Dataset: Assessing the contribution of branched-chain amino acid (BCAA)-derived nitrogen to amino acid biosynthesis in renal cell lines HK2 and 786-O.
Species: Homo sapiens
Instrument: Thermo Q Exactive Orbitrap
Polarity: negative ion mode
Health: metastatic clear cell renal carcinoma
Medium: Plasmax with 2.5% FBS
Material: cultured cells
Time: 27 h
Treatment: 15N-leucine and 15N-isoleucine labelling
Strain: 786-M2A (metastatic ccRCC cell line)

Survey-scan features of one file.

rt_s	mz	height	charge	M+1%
568	186.019	1.1e5	-	-
568	305.095	1.0e5	-	-
568	157.050	9.0e4	-	-
568	562.196	5.7e4	-	-
568	671.284	5.5e4	-	-
569	156.066	2.6e5	-	-
569	289.123	2.3e5	-	-
569	78.957	1.2e5	-	-
569	215.039	9.1e4	-	-
569	693.265	6.8e4	-	-
569	108.056	6.8e4	-	-
569	332.116	6.8e4	-	-
569	118.041	5.8e4	-	-
569	229.082	5.6e4	-	-
570	96.969	4.9e5	-	-
570	102.056	4.4e5	-	-
570	93.045	3.0e5	-	-
570	127.897	2.9e5	-	-
570	112.051	2.8e5	-	-
570	381.109	2.7e5	-	-
570	214.044	1.9e5	-	-
570	170.082	1.3e5	-	-
570	442.167	9.3e4	-	-
570	154.051	9.0e4	-	-
570	131.059	8.4e4	-	-
570	142.050	6.5e4	-	-
570	144.066	5.8e4	-	-
570	318.041	5.7e4	-	-
570	493.128	5.4e4	-	-
572	114.056	3.2e5	-	-
572	114.936	2.5e5	-	-
572	137.035	2.2e5	-	-
572	309.131	2.1e5	-	-
572	162.076	1.8e5	-	-
572	324.057	1.8e5	-	-
572	251.960	1.6e5	-	-
572	318.156	9.6e4	-	-
572	666.248	9.2e4	-	-
572	88.048	8.9e4	-	-
572	170.054	7.4e4	-	-
